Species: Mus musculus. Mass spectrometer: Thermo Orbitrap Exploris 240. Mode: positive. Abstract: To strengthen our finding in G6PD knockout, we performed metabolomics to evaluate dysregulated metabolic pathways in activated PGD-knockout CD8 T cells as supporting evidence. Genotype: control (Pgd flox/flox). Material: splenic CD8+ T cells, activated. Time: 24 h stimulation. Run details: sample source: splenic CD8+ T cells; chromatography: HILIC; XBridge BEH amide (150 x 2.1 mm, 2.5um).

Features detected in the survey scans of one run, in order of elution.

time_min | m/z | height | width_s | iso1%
1.88 | 180.159 | 3.5e4 | 18 | -
1.88 | 272.222 | 3.5e4 | 16 | -
1.90 | 136.112 | 6.5e5 | 59 | -
1.90 | 599.398 | 5.5e5 | 10 | 36
1.90 | 677.502 | 5.5e5 | 10 | 40
1.90 | 618.440 | 4.2e5 | 10 | 39
1.90 | 590.408 | 4.0e5 | 6 | 39
1.90 | 509.279 | 3.1e5 | 8 | 32
1.90 | 645.440 | 3.1e5 | 10 | 43
1.90 | 574.366 | 2.2e5 | 8 | 37
1.90 | 301.205 | 1.8e5 | 18 | -
1.90 | 716.513 | 1.7e5 | 8 | 43
1.90 | 625.413 | 1.7e5 | 10 | 42
1.90 | 602.398 | 1.5e5 | 10 | -
1.90 | 674.503 | 1.4e5 | 10 | 56
1.90 | 670.471 | 1.3e5 | 10 | 42
1.90 | 698.503 | 1.3e5 | 10 | 48
1.90 | 617.408 | 1.3e5 | 8 | 36
1.90 | 227.658 | 1.1e5 | 7 | -
1.90 | 212.149 | 8.2e4 | 12 | -
1.90 | 238.228 | 7.7e4 | 16 | -
1.90 | 629.444 | 7.1e4 | 10 | 38
1.90 | 133.090 | 7.1e4 | 10 | -
1.90 | 621.439 | 6.9e4 | 8 | -
1.90 | 484.331 | 6.8e4 | 8 | -
1.90 | 386.272 | 6.7e4 | 8 | -
1.90 | 417.315 | 6.6e4 | 10 | -
1.90 | 172.109 | 6.1e4 | 17 | -
1.90 | 431.330 | 6.0e4 | 11 | -
1.90 | 662.466 | 5.8e4 | 10 | 50
1.90 | 610.333 | 5.6e4 | 8 | -
1.90 | 389.257 | 5.2e4 | 30 | -
1.90 | 183.168 | 5.1e4 | 16 | -
1.90 | 675.486 | 4.8e4 | 8 | 45
1.90 | 193.143 | 3.8e4 | 13 | -
1.90 | 438.379 | 3.8e4 | 28 | -
1.90 | 224.175 | 3.7e4 | 22 | -
1.90 | 217.104 | 3.5e4 | 37 | -
1.91 | 605.444 | 5.9e5 | 7 | 37
1.91 | 649.471 | 4.2e5 | 8 | 37
